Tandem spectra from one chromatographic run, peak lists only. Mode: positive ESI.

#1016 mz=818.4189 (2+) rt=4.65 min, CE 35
472.2444:13 665.9548:38 679.9993:92 722.4732:24 736.2964:80 736.9047:41 744.3459:14 745.0999:12 777.7345:64 778.3943:25 786.3519:100 786.9600:76 801.1843:36 994.3773:16 1065.3564:21 1164.5188:63 1165.5090:25 1221.4854:29

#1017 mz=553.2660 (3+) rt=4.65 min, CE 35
425.8588:14 451.3317:13 457.1277:19 504.4079:14 527.8608:19 529.4759:18 533.5719:24 541.6938:26 575.4463:36 621.7711:18 622.5359:12 632.0526:58 676.4087:24 681.6863:21 690.5485:100 701.5089:21 733.1349:26 747.1500:21

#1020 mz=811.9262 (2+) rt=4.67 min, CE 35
666.1429:6 667.0219:17 680.1469:31 681.0003:58 723.2639:13 736.7862:57 737.4835:100 738.3567:6 788.8203:27 789.5184:7 794.2108:15 1066.4681:8 1067.5558:5 1164.6727:9 1165.6028:14 1166.5464:18 1222.6946:7 1223.7122:10

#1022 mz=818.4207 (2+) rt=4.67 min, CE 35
472.2379:8 665.9846:17 680.0610:49 687.7319:8 722.6520:14 736.5361:71 777.7787:35 778.4334:16 786.5700:100 800.7712:8 801.3746:9 994.3749:11 1065.4500:17 1164.4802:41 1165.5917:19 1221.4714:15 1222.5330:7 1358.4974:7

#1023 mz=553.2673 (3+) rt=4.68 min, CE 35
425.9927:22 451.3613:22 457.1940:21 481.2233:14 529.3634:16 532.1981:18 538.3322:12 541.8179:40 575.5411:48 621.9449:26 632.0579:62 676.5507:35 681.6216:18 690.5428:100 701.3535:14 732.8710:17 733.6779:14 747.1074:22

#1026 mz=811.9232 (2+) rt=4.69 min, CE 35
666.1922:8 666.9733:13 680.2413:26 680.8842:43 681.5679:7 723.2078:15 728.3449:6 736.7463:46 737.4879:100 788.8036:20 789.4339:7 794.1495:11 1066.5225:6 1067.4906:6 1165.4858:12 1166.5294:18 1222.6104:5 1223.5527:6

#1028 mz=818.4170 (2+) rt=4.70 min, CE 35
442.0421:6 665.8063:10 666.5400:8 680.0350:47 722.6287:9 736.5279:61 744.5457:21 777.5309:12 778.1868:38 786.6270:100 800.6647:6 801.5223:12 994.2959:6 1065.4163:17 1164.5100:38 1165.6238:14 1221.5398:18 1358.5911:6

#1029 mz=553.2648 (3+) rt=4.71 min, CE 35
425.9789:14 451.5500:15 456.9826:22 460.6078:16 468.0031:15 481.0869:16 533.6938:23 538.4511:18 541.8408:36 575.4431:38 621.9116:16 632.0605:61 676.3058:15 677.0018:18 690.4753:100 691.4388:14 701.5228:33 732.9322:17

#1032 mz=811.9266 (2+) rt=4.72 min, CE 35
666.2311:7 666.8361:8 680.2372:32 680.9305:49 723.2449:17 728.6871:7 736.7850:65 737.5097:100 788.8454:26 789.5532:7 794.2123:12 802.3862:5 1066.6014:5 1067.4640:5 1164.5212:9 1165.5598:14 1166.4667:18 1223.4579:9

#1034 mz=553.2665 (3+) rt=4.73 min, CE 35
426.0386:22 451.3268:19 460.5918:14 498.3173:14 529.5699:15 532.1958:32 533.5677:28 538.3053:22 541.7206:34 575.5479:48 621.9069:28 632.0189:62 676.5790:34 682.3512:16 690.4987:100 691.3737:13 701.5809:24 733.0145:22

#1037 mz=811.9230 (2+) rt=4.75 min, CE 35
666.1846:6 666.9335:13 680.1162:23 680.9291:45 723.4620:12 736.6699:31 737.4545:100 738.3477:5 788.8836:30 794.1573:14 802.5705:6 1066.5579:6 1067.4685:6 1164.4794:6 1165.5571:15 1166.4863:17 1222.5549:6 1223.6049:9

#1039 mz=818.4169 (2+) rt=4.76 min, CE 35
472.2234:10 571.3139:8 665.9757:10 680.0535:62 722.6390:13 736.3007:53 736.9866:23 744.3532:17 778.0355:57 786.5849:100 801.1334:16 994.3890:8 1065.4377:16 1066.4077:9 1164.5021:37 1165.5444:19 1221.4144:15 1222.5712:9

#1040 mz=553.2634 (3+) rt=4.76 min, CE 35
425.9177:20 451.4661:17 456.9573:17 489.5351:18 529.5806:19 531.9346:20 533.7020:23 542.0284:46 575.2438:29 576.0500:17 621.8192:26 631.9619:67 676.5628:42 690.3589:100 691.0447:51 701.5328:29 733.0430:30 747.0727:25

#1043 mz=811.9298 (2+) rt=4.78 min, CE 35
666.3106:10 667.0585:11 679.9674:13 680.7175:53 681.4695:13 723.1752:19 724.0300:6 736.6896:37 737.3215:100 737.9748:28 788.8365:22 789.5439:8 794.2404:11 1066.4358:7 1164.6575:7 1165.5602:14 1166.4949:17 1223.4995:7

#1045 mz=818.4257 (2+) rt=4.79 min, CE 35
666.0209:19 680.0043:52 687.9361:9 722.6314:15 736.2354:43 736.8893:21 744.2427:12 777.8131:35 778.4625:16 786.6036:100 800.8549:9 801.5480:9 994.4697:11 1065.4546:19 1164.5497:38 1165.5613:16 1221.5691:15 1358.5386:9

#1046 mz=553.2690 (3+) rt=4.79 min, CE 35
457.2479:15 527.6845:16 529.5696:14 532.2315:23 533.4299:16 538.6138:27 541.6065:22 542.2905:24 575.4393:32 621.9951:19 632.0714:62 676.5041:19 681.7890:28 690.4922:100 691.3975:21 701.5593:23 733.5579:16 746.8105:16

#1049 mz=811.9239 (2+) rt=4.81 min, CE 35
666.1173:7 666.9800:11 680.1719:23 680.9707:52 722.7731:8 723.5162:14 728.5028:9 736.8285:58 737.4846:100 738.3773:5 788.7865:26 789.4078:7 794.1660:14 1066.5125:5 1067.4904:8 1165.5454:16 1166.4995:20 1223.5526:8

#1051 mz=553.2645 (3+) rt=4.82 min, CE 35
425.8827:24 457.1539:25 529.5150:22 532.1821:24 533.7953:30 538.4928:26 541.7637:72 547.2145:21 575.3968:60 621.9431:34 632.0076:67 676.5155:39 681.6260:26 690.2794:100 690.9902:76 701.5866:38 733.1244:42 746.9843:27

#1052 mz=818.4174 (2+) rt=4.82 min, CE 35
665.7812:13 666.4498:6 680.0213:51 722.3526:10 727.6166:7 736.5095:67 744.5082:11 778.0353:50 786.5527:100 801.2270:14 994.4556:14 1065.5176:16 1066.5815:7 1164.5027:33 1165.4973:17 1221.5042:15 1222.5808:7 1358.5565:9

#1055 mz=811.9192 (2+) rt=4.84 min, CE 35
666.1871:5 666.9384:13 680.1844:18 680.9904:43 722.7188:6 723.4631:15 736.6544:28 737.4567:100 738.4127:6 789.0137:26 793.7175:6 794.5551:7 802.5454:5 1066.4862:7 1067.5637:6 1165.5437:9 1166.5781:13 1223.5023:7

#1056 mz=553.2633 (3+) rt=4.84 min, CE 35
426.0842:21 451.3837:27 457.2664:41 481.3627:26 532.1570:40 533.5615:53 538.3779:24 542.0218:54 575.5388:44 621.7593:31 631.7118:60 632.4832:50 676.4091:30 677.0920:23 681.8190:27 690.2770:100 691.0062:100 702.0396:25

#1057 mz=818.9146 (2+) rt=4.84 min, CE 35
472.3181:8 666.0126:14 679.8116:25 680.4835:33 722.3045:8 736.5425:66 744.3294:12 777.8119:33 778.6270:24 786.6114:100 787.4992:15 800.7846:10 801.5991:9 994.4548:8 1065.4553:13 1164.5116:35 1165.5396:20 1221.5249:11

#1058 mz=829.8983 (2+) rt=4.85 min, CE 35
583.3380:100 584.3713:24 631.9820:10 680.4810:10 701.0161:14 709.8253:25 710.5164:14 797.3026:9 798.0370:12 812.0987:23 813.0659:10 978.2830:10 1057.3210:11 1058.3210:43 1059.3647:18 1075.3105:28 1076.3617:11 1619.7279:9

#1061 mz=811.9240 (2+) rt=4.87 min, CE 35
666.1616:7 666.9550:13 680.1843:24 680.9166:46 722.7357:7 723.5792:14 728.2000:5 728.8577:5 736.6650:34 737.4359:100 788.9843:29 794.0803:15 1066.4664:6 1067.5090:6 1164.6011:6 1165.5165:12 1166.5027:16 1223.5500:8

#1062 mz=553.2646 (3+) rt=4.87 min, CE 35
425.7927:13 457.1030:17 468.0353:13 481.1870:17 532.2142:25 533.5273:26 538.4254:16 541.6889:27 575.4852:32 621.9268:24 632.0269:67 676.5270:33 681.6973:16 690.5580:100 691.4501:20 701.6248:26 732.9958:17 747.0239:18

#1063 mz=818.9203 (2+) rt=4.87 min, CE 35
642.3174:7 666.1015:15 680.0883:59 680.8801:8 687.9650:9 722.5045:13 736.5670:68 744.5041:16 777.9809:52 786.6066:100 787.5253:10 801.0701:15 994.4249:13 1065.3625:14 1066.5311:9 1164.4967:39 1165.5148:14 1221.3829:11

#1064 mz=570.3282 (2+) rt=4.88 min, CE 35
408.2021:2 408.8960:1 440.1810:2 449.0738:2 483.1312:4 491.8674:3 492.4694:2 505.9944:7 539.5917:7 541.5226:100 548.4698:6 556.4315:1 561.5408:11 872.3929:1

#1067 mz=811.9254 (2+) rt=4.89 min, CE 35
666.3483:8 667.0707:8 680.3608:34 681.0693:33 723.4794:14 729.0981:4 736.6778:28 737.4330:100 788.3750:4 788.9854:17 793.9319:6 794.6018:7 1066.5122:4 1067.4763:5 1165.5125:12 1166.4819:14 1222.6426:4 1223.5508:6

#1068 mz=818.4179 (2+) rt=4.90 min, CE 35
472.2105:16 666.0606:34 680.0242:95 722.5462:28 736.2866:79 737.1188:53 744.5834:28 777.8028:49 778.5353:43 786.3949:96 787.0599:100 801.1017:33 994.4279:17 1065.4871:28 1164.4862:73 1165.5151:36 1221.5038:24 1358.5839:18

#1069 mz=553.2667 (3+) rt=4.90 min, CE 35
425.9467:20 456.9150:13 460.6812:11 527.9342:12 532.0989:12 533.6915:20 538.2787:12 541.8665:35 575.2321:26 621.9766:28 631.9857:50 676.5435:25 681.8513:21 690.5178:100 691.2979:13 701.5414:21 733.0781:23 746.7739:12

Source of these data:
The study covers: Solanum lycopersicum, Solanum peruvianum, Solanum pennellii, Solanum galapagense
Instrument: LTQ-FT (Thermo Fisher Scientific)
Run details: tissue: fruit; organism: Solanum pimpinellifolium; cultivar: LA1589
Dataset: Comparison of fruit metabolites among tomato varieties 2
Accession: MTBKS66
